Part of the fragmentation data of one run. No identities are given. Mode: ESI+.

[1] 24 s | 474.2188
m/z,INTENSITY
84.081,4
86.096,50
87.098,5
127.036,8
129.102,9
132.101,100
133.106,11
145.049,7
147.110,7
199.071,5
219.018,5

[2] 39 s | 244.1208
m/z,INTENSITY
83.059,6
86.096,10
93.044,5
110.071,100
111.075,4
138.065,3
152.081,13
166.060,14
171.073,3
178.134,15
179.092,10
180.077,3
190.134,5
197.103,5
207.086,4
223.155,5
225.099,7
234.123,12

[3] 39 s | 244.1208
m/z,INTENSITY
83.060,6
86.097,7
93.044,5
110.071,100
111.075,5
138.067,3
152.081,13
166.062,9
171.078,4
178.132,9
179.093,9
180.077,3
190.134,3
197.102,5
207.087,4
223.156,5
225.098,9
234.125,7

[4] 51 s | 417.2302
m/z,INTENSITY
84.045,5
84.082,5
119.048,13
129.064,5
129.102,27
136.076,100
137.079,9
147.044,10
169.132,18
175.120,5
181.061,7
181.097,13
197.129,10
199.069,4
217.081,4
239.152,8
240.135,11
286.178,8

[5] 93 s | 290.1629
m/z,INTENSITY
84.082,4
118.067,7
120.081,14
129.102,8
130.064,10
130.087,6
132.081,10
144.081,16
146.061,43
147.062,4
147.112,4
159.092,12
170.061,7
183.114,4
188.071,100
189.072,4
204.137,8
205.099,5

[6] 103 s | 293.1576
m/z,INTENSITY
83.060,4
84.044,4
84.081,28
91.055,31
92.057,3
107.049,4
118.064,3
119.049,37
120.081,14
128.081,4
129.102,57
130.105,4
136.076,100
137.079,9
147.045,15
195.113,3
239.151,7
240.136,3

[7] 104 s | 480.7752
m/z,INTENSITY
84.081,19
129.102,100
144.103,30
161.131,21
214.118,9
216.099,15
216.139,10
240.135,38
241.133,8
244.094,24
248.161,37
321.193,8
343.161,17
357.221,8
361.249,7
416.253,7
471.773,16
472.271,12

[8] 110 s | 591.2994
m/z,INTENSITY
70.066,16
110.071,61
148.063,13
157.097,25
178.136,19
185.094,34
223.157,78
235.094,30
251.153,44
332.148,100
333.151,23
361.202,36
376.193,20
379.214,14
411.734,20
424.721,20
425.221,26
591.300,43

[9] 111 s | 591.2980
m/z,INTENSITY
110.071,49
157.099,15
178.136,17
185.093,37
223.157,63
235.094,37
240.134,15
251.152,34
332.150,100
333.153,18
361.203,26
376.194,16
379.214,12
411.731,17
424.721,25
460.258,12
474.255,12
591.299,51

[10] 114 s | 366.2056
m/z,INTENSITY
120.081,100
121.083,12
130.052,6
173.129,7
219.148,10
267.141,5

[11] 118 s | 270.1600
m/z,INTENSITY
84.082,33
85.085,3
86.096,4
103.055,30
104.058,6
120.081,100
121.086,6
129.103,47
130.088,14
139.088,5
147.113,9
157.062,6
157.134,3
184.110,5
209.096,8
218.154,5
226.121,8
244.130,4

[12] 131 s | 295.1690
m/z,INTENSITY
91.055,10
118.066,3
119.050,17
136.077,100
137.080,8

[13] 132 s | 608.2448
m/z,INTENSITY
102.055,18
131.083,8
136.077,24
165.058,9
171.150,7
182.084,15
259.094,11
293.117,14
317.149,12
327.691,8
529.208,7
543.719,13
572.724,14
586.230,20
586.730,13
599.228,13
599.738,8
608.246,100

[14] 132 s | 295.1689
m/z,INTENSITY
91.055,14
119.050,19
136.077,100
137.080,7

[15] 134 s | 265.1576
m/z,INTENSITY
72.081,31
73.085,3
84.082,5
86.097,3
103.054,5
110.073,11
115.086,3
120.081,100
121.085,14
129.101,5
149.013,3
166.087,12
211.124,3

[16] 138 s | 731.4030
m/z,INTENSITY
129.104,13
214.122,7
240.137,28
243.137,5
244.095,11
258.148,12
339.209,9
343.166,8
357.217,28
358.221,6
375.192,8
454.237,6
471.262,9
474.263,5
600.306,12
713.389,8
714.386,7
731.403,100

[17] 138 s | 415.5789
m/z,INTENSITY
70.065,7
84.082,14
86.098,11
110.073,34
129.103,100
130.088,15
136.066,9
147.114,16
157.099,8
162.042,7
188.073,7
199.185,6
201.089,8
216.137,14
234.126,9
244.170,27
256.170,8
315.206,10

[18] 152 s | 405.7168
m/z,INTENSITY
91.055,9
119.050,15
120.082,8
129.103,20
130.052,6
136.077,100
137.080,10
147.046,13
147.078,19
181.099,9
222.126,5
227.105,8
239.153,10
240.137,10
244.132,43
245.133,6
304.169,5
387.207,5

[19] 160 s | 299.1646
m/z,INTENSITY
70.065,4
84.045,4
98.061,2
103.055,16
112.088,8
115.087,3
120.082,100
121.085,9
140.083,4
157.109,7
166.088,5
185.105,4
228.105,5
245.132,4
286.153,3
287.154,22
288.155,3

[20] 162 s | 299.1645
m/z,INTENSITY
70.066,6
84.045,4
98.061,3
103.055,18
112.088,7
115.088,3
120.081,100
121.085,9
140.082,3
157.110,6
166.088,3
185.105,4
228.104,5
245.131,4
286.155,3
287.154,17

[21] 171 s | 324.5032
m/z,INTENSITY
70.065,4
83.060,3
86.096,4
103.055,8
110.072,100
111.074,8
120.081,55
121.084,6
138.066,4
162.104,12
166.062,12
166.087,7
191.130,3
207.125,37
208.128,3
217.110,16
235.120,48
236.123,5

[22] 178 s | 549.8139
m/z,INTENSITY
84.081,12
125.071,9
127.087,25
129.103,100
130.106,8
147.114,9
175.091,18
233.130,9
244.167,31
256.146,30
260.144,9
272.177,8
284.141,54
285.145,11
354.216,13
355.201,19
397.226,17
525.286,16

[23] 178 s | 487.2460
m/z,INTENSITY
119.049,9
120.081,5
129.102,13
136.076,100
137.079,11
147.045,11
165.056,6
181.099,13
182.083,7
198.125,4
226.120,12
239.152,6
240.136,8
292.131,13
293.118,6
390.169,12
404.232,6
407.196,13

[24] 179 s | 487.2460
m/z,INTENSITY
91.055,5
119.049,9
120.081,6
129.102,14
136.076,100
137.079,11
147.044,10
165.055,5
181.098,14
182.083,8
226.120,12
239.151,7
240.135,8
292.132,12
293.117,6
390.168,11
404.232,6
407.195,11

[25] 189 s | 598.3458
m/z,INTENSITY
141.066,16
158.093,83
175.120,10
183.150,34
186.088,100
187.091,9
211.145,19
216.098,9
226.120,20
244.094,21
268.131,13
272.136,8
285.157,53
312.193,18
358.137,13
456.271,21
456.773,11
583.321,10

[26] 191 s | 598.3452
m/z,INTENSITY
129.101,15
136.077,33
137.080,13
141.066,15
158.093,88
171.114,13
183.150,37
186.088,100
199.108,19
211.145,23
226.119,25
244.093,13
268.132,22
285.157,51
312.194,22
441.259,22
444.247,17
456.272,20

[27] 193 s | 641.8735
m/z,INTENSITY
70.065,3
129.102,3
130.050,4
147.076,23
173.129,14
201.123,8
216.098,5
216.134,4
227.103,7
244.130,100
245.133,13
303.130,3
398.206,2
416.215,2
503.248,3
631.343,2

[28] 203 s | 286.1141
m/z,INTENSITY
107.086,5
117.071,4
123.045,10
124.052,4
127.021,3
135.081,29
136.086,3
141.001,6
149.061,11
151.059,8
155.017,10
163.077,100
164.084,91
165.088,8
169.069,5
179.054,7
197.065,50
198.068,4

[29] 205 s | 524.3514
m/z,INTENSITY
70.066,6
86.097,3
116.072,15
169.135,100
170.138,10
183.151,3
185.167,23
197.131,68
198.134,8
211.146,6
213.163,25
214.165,3
215.142,8
310.216,18
311.219,4
312.196,19
313.199,4
409.286,3

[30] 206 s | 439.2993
m/z,INTENSITY
70.066,14
86.098,9
98.062,2
116.072,17
120.084,3
126.057,4
129.105,4
136.077,2
183.152,100
184.155,12
211.147,85
212.150,12
229.158,19
230.161,3
324.233,11
326.212,10
327.217,2
439.299,7

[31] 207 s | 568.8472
m/z,INTENSITY
110.073,35
120.082,14
136.077,100
155.084,20
183.151,15
217.137,79
226.122,16
230.117,31
235.149,43
245.133,27
263.144,16
270.124,59
317.675,23
337.229,25
365.226,15
480.264,14
502.284,19
537.288,20

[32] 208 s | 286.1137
m/z,INTENSITY
107.086,6
121.065,4
123.044,15
124.052,7
135.081,34
139.021,8
149.059,12
151.059,7
155.018,9
157.035,4
163.077,99
164.083,100
165.087,9
169.069,6
179.055,8
182.026,5
197.064,62
198.068,7

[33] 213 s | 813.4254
m/z,INTENSITY
155.082,17
185.165,15
213.160,19
244.094,20
247.130,44
284.125,100
327.204,16
358.137,17
369.215,23
397.210,48
471.221,15
496.279,23
570.291,20
633.822,15
643.332,77
644.335,27
683.374,25
690.364,17

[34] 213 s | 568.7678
m/z,INTENSITY
127.086,17
141.102,22
155.082,30
169.097,18
186.124,95
187.127,11
201.124,34
214.119,14
256.130,14
266.150,14
284.125,100
285.128,14
312.156,30
330.167,12
369.214,25
397.210,42
413.224,10
496.278,13

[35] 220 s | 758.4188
m/z,INTENSITY
199.111,8
217.137,16
227.106,23
229.121,4
245.131,13
247.133,5
268.169,10
326.176,4
344.187,100
345.190,18
387.245,4
415.241,4
471.231,4
491.258,8
588.311,36
589.314,13
659.349,4
758.419,11

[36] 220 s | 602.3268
m/z,INTENSITY
127.088,11
129.104,8
136.077,100
155.084,38
159.093,8
169.136,12
175.121,13
181.099,34
183.151,18
197.131,9
211.147,11
240.173,12
268.169,18
277.159,17
292.133,12
351.207,14
464.760,14
530.350,17

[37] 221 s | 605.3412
m/z,INTENSITY
127.089,14
136.077,100
137.080,12
155.084,32
159.094,16
175.121,13
181.100,34
183.152,17
211.148,10
229.159,11
240.173,16
268.171,19
277.159,9
279.139,14
292.134,16
351.208,17
464.764,9
530.352,13

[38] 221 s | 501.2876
m/z,INTENSITY
86.098,28
120.082,23
136.076,29
155.084,23
171.116,19
181.100,50
183.152,13
187.144,22
199.112,38
203.106,100
217.138,15
227.108,19
230.117,50
231.101,87
232.101,13
233.153,13
294.185,29
329.191,23

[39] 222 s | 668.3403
m/z,INTENSITY
70.067,5
120.083,11
136.077,18
197.131,4
199.110,30
227.106,56
228.109,6
243.138,23
261.149,11
283.150,17
284.130,11
340.192,4
358.204,100
359.207,19
372.180,5
397.216,4
521.269,6
643.342,5

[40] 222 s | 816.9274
m/z,INTENSITY
166.088,25
183.152,32
211.147,25
233.132,22
247.079,22
284.129,14
339.209,100
344.133,41
347.177,31
365.188,40
410.248,36
457.219,20
575.328,94
576.331,15
585.280,21
656.318,37
731.873,18
732.377,18

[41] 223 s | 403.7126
m/z,INTENSITY
70.066,18
110.072,30
116.072,26
120.081,100
121.085,12
141.103,18
148.061,6
169.098,18
217.136,30
219.151,51
220.154,12
223.158,13
233.142,14
245.116,34
247.147,32
318.184,9
347.187,15
365.197,34

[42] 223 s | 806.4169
m/z,INTENSITY
120.082,9
169.099,6
217.135,16
219.150,12
245.116,100
246.119,13
247.146,13
263.141,8
316.169,9
318.184,8
392.189,9
415.240,7
489.241,31
490.242,10
534.313,6
560.277,10
562.307,7
806.416,11

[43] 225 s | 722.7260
m/z,INTENSITY
120.080,84
129.101,12
141.101,14
169.097,21
199.107,17
217.133,39
219.148,100
220.152,18
227.102,37
234.144,16
245.128,17
247.143,71
248.146,12
318.181,18
326.171,22
640.347,14
640.679,14
641.015,11

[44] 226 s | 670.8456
m/z,INTENSITY
110.069,10
136.073,20
155.079,9
173.126,65
201.121,100
202.124,12
217.130,21
245.125,13
270.116,35
300.188,49
301.191,9
337.219,15
365.214,12
502.272,16
521.255,11
537.271,10
634.323,66
635.326,23

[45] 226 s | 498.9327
m/z,INTENSITY
70.064,7
120.079,100
121.082,10
129.100,29
141.100,14
169.095,15
186.121,16
199.105,15
217.131,30
219.146,42
227.100,28
245.125,12
247.141,17
258.142,9
276.152,7
326.167,11
461.266,11
467.250,8

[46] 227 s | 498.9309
m/z,INTENSITY
70.064,8
120.078,100
121.081,10
129.100,29
141.100,13
169.094,14
186.120,14
199.105,15
217.130,27
219.146,37
220.148,6
227.099,28
245.125,11
247.140,15
258.141,7
326.166,10
461.266,9
467.249,6

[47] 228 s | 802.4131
m/z,INTENSITY
200.136,23
228.130,31
244.089,36
266.121,26
279.130,21
358.132,23
395.689,34
408.228,23
414.229,21
436.224,100
437.226,26
445.223,30
471.214,23
623.305,32
623.806,25
736.867,41
737.368,40
790.373,38

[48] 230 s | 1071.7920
m/z,INTENSITY
173.089,30
203.082,34
233.146,93
304.183,29
692.326,26
702.038,25
707.707,37
708.043,38
708.376,29
769.415,26
797.925,43
798.425,49
860.112,74
860.446,100
860.780,74
861.114,40
989.172,31
989.505,27

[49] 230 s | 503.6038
m/z,INTENSITY
70.064,8
120.079,100
121.082,9
129.100,24
141.100,13
169.094,15
186.121,14
199.104,13
217.130,27
219.146,42
220.150,7
227.099,26
245.125,11
247.140,16
272.156,12
326.167,9
474.255,8
475.281,10

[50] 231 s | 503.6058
m/z,INTENSITY
70.065,8
120.079,100
121.082,10
129.101,24
141.100,13
144.100,7
169.095,12
186.122,15
199.106,12
217.131,23
219.147,35
227.100,26
245.126,10
247.142,11
272.158,11
326.168,9
474.259,6
475.284,10

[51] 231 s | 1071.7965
m/z,INTENSITY
173.090,32
203.083,38
233.147,98
304.184,32
500.231,26
692.329,28
701.708,25
702.043,28
707.712,36
708.046,38
769.417,27
797.927,42
798.428,49
860.115,71
860.449,100
860.784,73
861.118,41
989.173,29

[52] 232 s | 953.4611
m/z,INTENSITY
201.122,25
284.123,41
312.154,50
330.164,27
397.207,31
428.142,38
429.233,25
496.275,21
527.210,28
825.432,48
826.435,22
884.446,20
904.473,28
904.976,25
923.410,100
924.414,45
925.415,15
953.460,58

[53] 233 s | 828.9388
m/z,INTENSITY
136.075,34
181.096,13
199.107,11
227.102,28
243.134,8
261.137,5
283.143,23
292.129,10
311.138,26
349.150,5
358.196,100
359.200,14
390.165,6
474.200,6
521.259,26
522.263,5
772.397,11
828.939,13

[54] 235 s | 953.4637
m/z,INTENSITY
201.124,43
284.124,58
312.154,73
330.167,35
369.213,21
397.208,40
428.144,55
429.236,30
496.277,24
527.210,38
625.318,24
825.434,59
826.436,27
884.445,33
904.472,30
923.411,100
924.415,59
953.465,55

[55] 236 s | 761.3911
m/z,INTENSITY
120.080,51
159.111,37
269.106,44
295.139,41
323.171,58
380.172,50
392.191,100
395.227,30
397.164,39
410.204,42
485.238,52
640.365,54
673.341,45
682.351,46
682.850,40
747.871,46
748.370,37
748.874,30

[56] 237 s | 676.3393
m/z,INTENSITY
70.065,11
104.052,10
120.079,13
129.101,8
166.085,10
169.132,6
181.096,10
201.105,9
209.092,8
217.133,13
226.154,28
229.100,9
245.127,10
263.138,100
264.141,18
326.168,9
376.168,18
389.217,12

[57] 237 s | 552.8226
m/z,INTENSITY
86.096,21
120.079,5
136.075,100
137.078,9
143.116,6
171.112,9
175.116,16
193.096,11
221.093,7
249.160,7
258.108,9
271.178,9
288.201,6
334.175,12
371.192,11
401.287,5
529.345,16
530.348,5

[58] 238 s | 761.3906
m/z,INTENSITY
120.080,49
159.112,34
219.147,33
269.106,34
295.139,41
323.170,53
380.170,42
392.192,100
395.226,26
397.164,32
410.202,40
485.239,45
640.363,49
673.337,45
682.347,40
682.848,32
747.868,41
748.370,31

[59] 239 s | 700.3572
m/z,INTENSITY
120.079,98
204.132,47
217.132,65
219.148,100
227.101,83
245.127,51
247.143,72
264.121,60
297.159,82
326.169,70
327.169,76
345.179,83
351.201,52
658.336,48
658.838,42
673.341,44
673.843,51
676.362,56

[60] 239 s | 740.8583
m/z,INTENSITY
70.065,7
166.085,9
167.081,7
185.091,15
217.132,24
226.154,25
233.094,21
245.126,14
261.089,11
263.137,100
264.141,16
326.169,7
389.217,8
610.818,9
611.319,7
633.335,8
714.377,13
715.381,7

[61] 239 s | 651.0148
m/z,INTENSITY
70.065,6
120.080,100
121.083,9
129.101,11
141.101,16
169.096,20
186.123,6
199.106,16
217.132,33
219.148,87
220.151,15
227.101,37
244.092,6
245.127,17
247.143,45
248.146,7
318.180,7
326.170,19

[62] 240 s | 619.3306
m/z,INTENSITY
120.079,90
141.100,11
169.096,14
199.106,12
204.133,17
217.132,35
219.148,100
220.150,16
227.101,44
245.127,22
247.142,56
248.145,9
326.169,36
351.201,28
374.169,10
450.268,14
460.745,15
473.236,12

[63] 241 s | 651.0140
m/z,INTENSITY
70.065,6
120.079,100
121.082,9
129.101,11
141.101,16
169.096,22
186.122,7
199.106,18
217.132,36
219.148,88
220.151,13
227.101,37
245.127,17
247.142,46
248.145,8
318.180,7
326.169,21
374.169,6

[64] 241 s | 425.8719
m/z,INTENSITY
84.079,9
103.053,9
120.079,100
121.082,11
129.101,7
130.084,6
147.111,5
204.132,8
219.147,6
326.141,21
335.156,11
349.154,5
358.157,13
399.676,34
400.179,17
413.674,6
414.175,5
415.671,6

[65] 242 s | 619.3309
m/z,INTENSITY
120.080,86
141.101,11
169.096,14
199.107,11
204.133,17
217.132,34
219.148,100
220.151,15
227.101,45
245.127,21
247.143,54
248.146,10
326.169,36
351.201,27
374.169,10
450.269,13
460.745,14
473.237,11

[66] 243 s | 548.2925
m/z,INTENSITY
70.064,7
120.079,100
121.082,9
129.101,22
169.095,9
186.122,12
199.107,12
217.132,26
219.148,10
227.102,24
245.127,14
267.148,39
268.151,9
295.143,24
326.170,11
394.209,9
461.269,9
467.254,10

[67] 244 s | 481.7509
m/z,INTENSITY
70.063,6
120.080,100
121.083,10
143.117,8
169.096,6
171.113,8
199.107,21
217.132,38
218.136,6
223.107,16
227.101,48
228.104,6
245.127,26
246.131,6
268.163,9
298.173,6
326.170,23
471.222,13

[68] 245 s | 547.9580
m/z,INTENSITY
70.065,8
120.079,100
121.083,11
129.101,19
141.101,7
169.096,9
186.122,12
199.107,12
217.132,25
219.148,9
227.101,24
245.127,12
267.148,33
295.142,22
326.169,11
394.212,6
461.270,8
467.251,7

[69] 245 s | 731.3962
m/z,INTENSITY
110.070,9
116.069,18
183.148,8
187.143,100
188.146,12
211.143,13
215.137,38
216.140,5
217.081,8
229.154,5
251.149,7
316.185,6
326.206,8
365.191,4
431.212,9
494.234,7
607.318,7
708.326,4

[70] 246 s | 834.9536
m/z,INTENSITY
136.074,72
169.132,27
181.096,43
197.127,25
229.153,70
258.107,15
264.133,11
275.101,20
292.128,100
293.130,16
310.210,13
421.169,62
422.172,16
617.290,12
624.874,31
625.375,26
730.372,16
834.954,64

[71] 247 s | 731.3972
m/z,INTENSITY
86.095,4
110.070,10
116.069,17
183.148,8
187.143,100
188.145,12
211.143,12
215.138,34
216.141,5
217.080,7
251.149,5
316.184,7
326.207,7
431.212,9
494.233,6
607.316,7
672.319,4
708.326,4

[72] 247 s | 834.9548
m/z,INTENSITY
120.080,22
136.074,100
169.132,40
181.096,50
197.127,42
219.149,15
229.153,94
244.127,19
258.108,25
275.101,17
292.127,100
293.117,18
310.210,20
326.173,14
421.169,71
624.872,40
625.372,31
834.951,58

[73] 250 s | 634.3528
m/z,INTENSITY
86.096,8
136.074,100
137.078,9
175.117,10
193.096,6
221.091,5
243.133,3
249.158,47
250.161,8
258.107,4
271.175,4
277.153,17
288.202,3
334.175,17
335.177,4
371.191,6
401.286,3
529.343,8

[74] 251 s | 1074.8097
m/z,INTENSITY
86.095,25
173.091,36
199.106,34
203.084,43
233.148,100
304.185,31
316.168,26
369.174,35
698.350,33
707.712,40
708.052,37
797.931,39
798.432,52
860.118,65
860.451,90
860.786,70
861.119,43
983.172,27

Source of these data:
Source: Mus musculus
Instrument: impact
Method: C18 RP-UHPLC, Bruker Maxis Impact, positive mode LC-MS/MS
